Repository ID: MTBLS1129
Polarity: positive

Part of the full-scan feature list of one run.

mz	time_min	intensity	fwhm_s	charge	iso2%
540.353	4.17	6.2e4	2	1	-
522.343	4.17	3.8e4	2	1	-
471.183	4.21	3.1e4	2	1	-
375.185	4.22	6.2e5	2	1	27
165.070	4.22	1.7e5	2	-	-
201.047	4.22	1.4e5	2	1	27
166.076	4.22	6.6e4	2	-	-
246.244	4.27	1.1e5	2	1	-
187.127	4.27	7.1e4	3	1	-
435.167	4.28	1.4e5	3	1	47
479.141	4.28	2.1e4	3	1	103
261.110	4.32	3.0e4	3	1	-
716.456	4.37	3.6e5	2	1	6
558.366	4.37	1.6e5	2	1	4
738.441	4.37	2.9e4	2	1	10
261.110	4.40	8.8e4	3	1	-
214.920	4.51	8.4e5	1	1	-
84.960	4.51	7.5e5	1	-	-
158.154	4.66	8.7e4	3	1	-
225.195	4.71	4.0e4	3	-	-
143.996	4.75	2.3e4	110	-	-
309.131	4.86	2.8e4	2	1	-
274.273	4.89	3.6e5	2	1	-
130.966	4.89	2.4e4	114	-	-
274.276	4.90	3.5e5	3	1	-
299.183	4.90	2.7e4	3	1	-
142.976	4.91	2.9e4	128	-	-
230.246	4.92	2.5e4	2	1	-
290.270	4.95	7.4e4	3	1	2
597.363	4.97	2.1e4	2	1	6
616.177	4.97	2.1e5	3	1	5
214.920	5.01	8.0e5	1	1	-
84.960	5.01	6.7e5	1	-	-
298.044	5.01	3.1e4	1	-	-
125.987	5.02	1.7e5	90	1	-
288.291	5.09	2.7e4	2	1	-
491.229	5.11	3.4e4	2	1	53
215.158	5.11	2.8e4	3	1	-
242.285	5.12	2.0e5	3	1	-
230.246	5.22	3.8e4	3	1	-
387.321	5.33	3.7e4	2	1	-
437.193	5.41	2.2e4	3	1	4
238.109	5.44	3.8e4	2	2	-
459.245	5.45	9.2e5	3	1	2
475.221	5.45	1.9e5	3	1	7
459.465	5.45	4.4e4	3	1	-
413.336	5.49	5.4e4	3	1	3
302.305	5.50	3.3e4	3	1	-
214.920	5.51	7.9e5	1	1	-
84.960	5.51	6.8e5	1	-	-
298.045	5.51	2.8e4	2	-	-
158.027	5.53	2.2e4	128	-	-
354.284	5.61	8.5e4	3	1	2
359.239	5.61	6.8e4	3	1	3
468.310	5.62	1.0e5	2	1	3
337.105	5.62	9.2e4	3	1	2
494.323	5.68	2.2e4	3	1	-
282.277	5.73	1.3e5	3	1	-
452.277	5.77	2.4e4	3	1	-
494.326	5.80	3.3e5	3	1	2
266.638	5.80	5.7e4	3	2	-
104.106	5.80	4.4e4	3	1	-
516.307	5.80	2.2e4	3	1	-
372.309	5.82	5.6e4	3	1	-
255.193	5.83	3.7e4	3	1	-
299.219	5.84	1.6e5	3	1	2
343.245	5.85	3.8e4	3	1	-
520.341	5.91	1.6e5	2	1	3
279.647	5.91	3.3e4	3	2	-
544.338	5.92	2.1e4	3	1	6
482.324	5.96	9.3e4	3	1	3
568.339	5.98	6.2e4	3	1	5
478.294	5.99	8.5e4	3	1	3
502.293	5.99	5.5e4	3	1	-
214.920	6.01	7.6e5	1	1	-
84.960	6.01	6.3e5	1	-	-
298.045	6.01	3.1e4	2	-	-
520.341	6.02	2.3e6	3	1	2
542.323	6.02	3.2e5	2	1	-
544.340	6.02	2.6e5	3	1	3
104.106	6.02	1.1e5	4	1	-
520.572	6.02	9.5e4	3	1	-
604.293	6.02	6.0e4	3	1	-
291.646	6.02	4.4e4	3	2	-
520.752	6.02	3.4e4	2	-	-
566.322	6.02	3.3e4	2	1	-
271.660	6.02	2.8e4	3	-	-
321.624	6.02	2.7e4	3	2	-
539.313	6.02	2.6e4	2	2	-
621.283	6.02	2.0e4	3	1	-
279.647	6.03	3.4e5	3	2	-
369.350	6.07	2.6e4	77	-	-
330.335	6.09	2.6e4	3	1	-
81.520	6.12	2.1e4	106	-	-
424.342	6.12	4.0e4	3	1	3
508.340	6.13	2.7e4	3	1	4
454.291	6.15	2.2e4	3	1	-
496.339	6.17	1.4e6	3	1	2
518.322	6.17	2.3e5	2	1	-
267.648	6.17	2.0e5	3	2	-
104.106	6.17	7.5e4	4	-	-
580.292	6.17	5.0e4	3	1	5
184.072	6.17	2.5e4	3	-	-
496.567	6.17	5.8e4	3	1	-
309.624	6.17	2.2e4	3	2	-
480.309	6.21	2.1e4	5	-	-
269.210	6.26	1.7e5	2	1	-
752.515	6.26	6.3e4	3	1	7
546.355	6.26	6.1e4	3	1	4
313.236	6.27	6.6e5	2	1	1
291.251	6.27	4.1e4	3	1	-
708.487	6.28	1.7e5	3	1	6
357.260	6.28	8.3e4	3	1	-
335.278	6.28	4.7e4	3	-	-
246.623	6.28	4.3e4	3	2	-
492.240	6.28	2.8e4	2	1	-
449.197	6.28	2.1e4	3	1	6
454.295	6.28	4.6e5	3	1	2
476.274	6.28	4.0e4	3	1	-
436.282	6.28	3.5e4	3	1	3
713.444	6.28	3.0e4	3	1	8
664.463	6.29	2.4e5	3	1	5
494.291	6.29	4.5e4	3	2	-
669.418	6.30	5.8e4	3	1	6
309.625	6.31	6.3e4	4	-	-
597.282	6.31	4.6e4	4	1	-
496.345	6.31	5.1e6	3	-	-
497.344	6.31	2.8e6	3	1	2
518.322	6.31	1.9e6	4	1	2
267.648	6.31	1.4e6	3	2	-
515.317	6.31	7.3e5	2	2	-
496.567	6.31	6.3e5	3	1	-
496.742	6.31	2.8e5	3	1	-
580.292	6.31	2.4e5	4	-	-
496.854	6.31	2.1e5	3	-	-
991.673	6.31	1.9e5	2	1	11
534.293	6.31	1.5e5	3	1	7
478.330	6.31	1.4e5	3	1	-
762.980	6.31	1.3e5	2	2	-
497.854	6.31	1.3e5	3	-	-
497.963	6.31	1.0e5	3	-	-
518.555	6.31	8.9e4	4	-	-
507.326	6.31	7.5e4	3	2	-
599.439	6.31	6.6e4	2	1	4
526.300	6.31	4.8e4	3	2	-
356.528	6.31	3.8e4	3	3	-
496.972	6.31	3.6e4	2	-	-
765.983	6.31	3.6e4	3	2	-
280.170	6.31	3.3e4	3	-	-
498.109	6.31	2.9e4	1	-	-
184.072	6.31	2.9e4	3	-	-
267.943	6.31	2.7e4	3	-	-
515.545	6.31	2.7e4	2	-	-
518.732	6.31	2.4e4	3	-	-
524.300	6.31	2.4e4	3	2	-
564.315	6.31	2.3e4	4	1	-
459.249	6.32	9.0e4	4	1	3
276.654	6.32	7.9e4	5	-	-
625.393	6.32	7.4e4	3	1	4
620.435	6.32	3.4e5	4	1	4
480.310	6.32	2.6e4	3	1	-
301.634	6.33	2.0e4	4	2	-
277.154	6.33	2.0e4	5	-	-
576.409	6.34	4.6e5	3	1	3
581.367	6.34	8.8e4	3	1	4
603.297	6.34	2.3e4	5	1	-
522.355	6.34	2.8e5	3	1	-
544.337	6.34	4.9e4	2	1	-
104.106	6.35	1.1e5	7	1	-
280.657	6.35	4.6e4	3	2	-
532.387	6.35	4.6e5	3	1	-
537.341	6.35	1.2e5	3	1	3
471.330	6.36	2.7e4	4	-	-
488.357	6.37	2.8e5	3	1	3
493.312	6.37	1.9e5	4	1	3
421.233	6.37	3.6e4	3	1	3
400.341	6.37	3.3e5	3	1	3
427.306	6.37	3.3e4	4	-	-
449.289	6.38	2.2e5	4	1	3
444.332	6.38	1.3e5	4	1	3
405.261	6.38	2.3e5	3	1	2
361.235	6.38	1.4e5	4	1	2
383.278	6.38	2.5e4	4	-	-
214.918	6.39	2.8e4	8	-	-
125.985	6.40	1.1e5	40	1	-
142.976	6.40	2.0e4	41	-	-
518.258	6.44	3.2e4	3	1	-
480.310	6.45	5.8e5	3	1	2
259.631	6.45	5.0e4	3	2	-
502.288	6.45	4.8e4	3	1	-
475.212	6.45	4.0e4	3	-	-
480.530	6.45	2.8e4	2	-	-
462.298	6.45	2.7e4	3	1	-
339.289	6.45	2.7e4	3	1	-
520.304	6.46	2.3e4	3	2	-
544.337	6.47	1.1e6	3	1	3
280.657	6.47	5.0e5	3	2	-
522.589	6.47	1.9e5	3	1	-
541.329	6.47	6.4e4	3	2	-
485.264	6.47	4.8e4	3	1	-
272.666	6.47	3.6e4	3	2	-
322.630	6.47	2.7e4	4	2	-
629.313	6.47	2.5e4	3	1	5
623.297	6.47	2.2e4	4	1	-
289.658	6.47	2.0e4	4	2	-
522.359	6.47	3.4e6	3	1	4
606.307	6.47	8.0e4	3	1	5
522.771	6.47	7.6e4	3	1	-
499.301	6.47	5.9e4	3	2	-
560.311	6.47	5.6e4	3	1	8
544.576	6.47	4.9e4	3	1	-
522.884	6.47	4.4e4	3	1	-
504.344	6.47	4.0e4	3	1	-
438.298	6.48	1.3e6	3	1	2
426.359	6.48	1.7e5	3	1	-
460.280	6.48	7.7e4	3	1	-
238.627	6.48	7.0e4	3	2	-
438.511	6.48	6.8e4	3	1	-
476.247	6.48	3.8e4	3	1	-
433.201	6.48	3.8e4	3	1	-
482.358	6.48	6.0e4	3	1	3
476.242	6.48	3.8e4	4	-	-
104.106	6.49	1.0e5	9	-	-
84.960	6.51	7.0e5	1	-	-
383.204	6.55	1.9e5	3	1	2
411.093	6.56	2.3e4	3	1	17
510.354	6.58	5.7e4	5	1	3
464.315	6.63	2.2e5	4	1	3
548.370	6.64	1.1e5	3	1	4
293.662	6.64	2.1e4	3	2	-
358.367	6.64	5.4e5	3	1	2
468.308	6.65	2.5e4	3	1	-
368.352	6.67	3.9e4	3	-	-
510.354	6.68	2.2e5	3	1	3
274.656	6.68	2.9e4	3	-	-
327.252	6.70	7.1e5	3	1	1
283.223	6.70	2.2e5	3	1	-
371.275	6.70	6.2e4	3	1	2
305.269	6.70	5.0e4	3	1	3
349.293	6.70	2.7e4	3	-	-
350.324	6.70	2.0e4	3	1	-
464.315	6.72	1.5e5	4	1	-
452.313	6.75	4.2e4	5	1	-
452.313	6.85	6.1e4	3	1	3
428.373	6.87	1.4e5	3	1	5
482.321	6.88	4.9e4	3	1	-
341.304	6.88	3.2e4	3	1	-
524.372	6.90	1.8e5	3	1	3
104.106	6.90	2.3e4	3	1	-
546.353	6.90	2.3e4	3	1	-
281.662	6.91	2.2e4	4	2	-
425.215	7.00	1.5e5	3	1	-
84.960	7.01	6.2e5	1	-	-
298.045	7.01	2.7e4	2	-	-
260.641	7.03	6.7e4	2	2	-
482.546	7.03	6.2e4	3	1	-
520.271	7.03	4.3e4	3	1	-
477.229	7.03	2.7e4	3	1	-
482.326	7.03	1.5e6	3	1	2
504.307	7.03	1.5e5	3	1	-
464.315	7.03	8.7e4	3	1	3
341.306	7.03	6.6e4	3	1	-
522.322	7.04	3.7e4	2	2	-
524.372	7.05	3.2e6	4	1	4
546.353	7.05	1.3e6	3	1	3
524.606	7.05	1.7e5	3	1	-
524.785	7.05	6.1e4	3	1	-
562.326	7.05	5.4e4	3	1	10
546.591	7.05	5.3e4	3	1	-
487.277	7.05	4.6e4	3	-	-
524.902	7.05	4.0e4	2	1	-
506.359	7.05	2.6e4	3	1	4
631.328	7.05	2.0e4	3	1	-
281.662	7.06	2.5e5	4	2	-
608.324	7.06	5.6e4	3	1	5
543.344	7.06	4.4e4	3	2	-
290.665	7.06	2.9e4	4	2	-
281.666	7.06	2.5e5	3	1	2
104.106	7.06	1.0e5	5	-	-
550.388	7.15	7.7e4	3	1	4
303.231	7.21	4.0e5	3	1	1
341.178	7.21	1.2e5	3	1	-
359.150	7.21	2.6e4	3	1	-
285.221	7.21	2.5e4	3	1	-
252.643	7.22	4.5e4	4	2	-
504.279	7.22	2.6e4	3	1	-
466.328	7.23	1.5e6	3	1	3
488.311	7.23	1.3e5	3	1	4
466.549	7.23	7.6e4	3	1	-
466.720	7.23	2.3e4	3	-	-
508.375	7.25	2.1e4	3	1	-
485.112	7.27	4.1e4	3	1	21
492.344	7.32	2.0e4	3	-	-
329.246	7.46	5.1e5	3	1	2
367.194	7.46	1.1e5	3	1	-
385.167	7.46	4.4e4	3	1	37
311.236	7.46	3.5e4	3	1	-
373.210	7.47	4.2e4	3	1	-
84.960	7.51	6.0e5	2	-	-
237.219	7.54	2.0e4	3	1	-
735.398	7.56	6.5e5	3	1	12
742.501	7.56	4.1e5	2	1	7
719.426	7.56	3.6e6	3	1	11
473.193	7.56	3.2e5	2	1	3
719.696	7.56	2.2e5	3	1	2
307.130	7.56	9.5e4	2	1	-
719.910	7.56	8.0e4	3	1	-
719.802	7.56	7.0e4	2	-	-
720.042	7.56	5.1e4	3	1	-
368.199	7.56	2.4e4	2	2	-
714.469	7.57	4.3e5	2	1	7
741.403	7.58	5.4e4	2	-	-
305.248	7.59	2.2e6	3	1	1
717.409	7.59	2.6e5	2	1	-
287.239	7.59	2.3e5	3	-	-
703.573	7.59	1.9e5	38	1	11
804.549	7.59	1.6e5	3	1	-
361.166	7.59	1.4e5	4	1	34
343.196	7.59	1.4e5	3	1	2
808.581	7.59	1.3e5	3	1	-
780.550	7.59	1.1e5	3	-	-
778.534	7.59	9.8e4	3	1	-
786.600	7.59	9.4e4	43	1	14
349.211	7.59	8.7e4	3	1	2
269.227	7.59	7.7e4	3	-	-
752.521	7.59	6.9e4	3	-	-
305.562	7.59	4.4e4	3	1	-
288.239	7.59	3.8e4	3	1	-
221.154	7.59	3.7e4	3	1	-
327.217	7.59	2.4e4	2	1	16
235.169	7.59	2.1e4	3	-	-
758.567	7.59	8.3e4	44	-	-
730.538	7.59	5.0e4	36	1	20
270.279	7.59	3.3e4	3	-	-
282.277	7.62	2.6e4	4	1	-
368.425	7.63	5.1e4	4	1	-
331.265	7.66	1.6e5	2	1	2
407.257	7.67	4.9e4	10	1	3
752.521	7.69	1.1e5	3	1	18
245.227	7.69	7.4e4	3	1	-
447.248	7.69	6.4e4	10	1	-
469.231	7.69	3.5e4	3	1	-
281.247	7.69	2.6e4	3	-	-
854.562	7.69	2.4e4	3	1	-
263.237	7.69	3.2e5	3	1	1
804.549	7.69	2.7e5	3	1	-
725.554	7.69	2.7e5	3	1	9
808.582	7.69	2.0e5	3	1	22
778.534	7.69	1.7e5	3	1	-
780.550	7.69	1.5e5	3	1	-
337.169	7.69	1.4e5	3	1	32
806.564	7.69	1.1e5	6	1	-
245.224	7.69	7.2e4	3	1	-
828.550	7.69	6.7e4	3	1	-
832.581	7.69	4.0e4	6	1	-
319.194	7.69	2.4e4	3	1	-
197.173	7.72	2.1e4	107	-	-
313.273	7.73	4.5e4	3	1	-
282.222	7.80	8.8e4	3	1	2
512.501	7.83	2.5e4	3	1	6
307.264	7.85	4.5e4	3	1	-
559.130	7.88	3.2e4	3	1	30
141.984	7.88	3.9e4	26	-	-
90.508	7.89	4.4e4	25	-	-
139.988	7.91	1.1e5	27	-	-
279.092	7.97	2.1e4	89	-	-
494.358	7.98	6.2e4	4	1	-
516.344	7.98	2.2e4	4	1	-
125.987	8.01	2.8e4	1	-	-
675.542	8.01	1.1e5	12	1	6
756.551	8.02	1.1e5	40	1	-
697.524	8.02	1.1e5	13	1	6
760.585	8.02	2.0e5	51	1	6
406.331	8.03	1.3e5	5	1	2
338.342	8.03	8.3e4	5	1	-
488.358	8.06	3.1e4	75	-	-
433.271	8.08	3.6e4	13	-	-
198.185	8.09	6.6e4	90	1	-
473.264	8.09	8.9e4	12	1	3
495.245	8.09	3.0e4	10	1	3
701.558	8.11	4.4e4	13	-	-
196.171	8.12	2.0e5	60	-	-
782.566	8.15	5.0e5	21	1	-
804.549	8.15	2.7e5	11	1	-
808.582	8.15	2.3e5	15	1	-
830.566	8.15	1.3e5	7	1	-
723.539	8.15	7.6e4	8	1	-
537.339	8.15	3.1e4	53	1	-
766.543	8.15	2.0e4	13	1	-
581.365	8.15	2.4e4	48	1	-
310.310	8.22	2.3e4	12	1	-
284.295	8.23	2.7e4	4	1	-
663.453	8.46	2.2e4	10	-	-
605.438	8.52	2.5e4	4	1	-
600.482	8.52	2.0e4	4	1	-
561.412	8.52	3.0e4	4	1	5
517.386	8.53	2.2e4	4	1	-
784.581	8.57	9.1e4	16	1	-
413.266	8.59	3.6e5	3	1	2
391.283	8.59	4.7e4	3	1	6
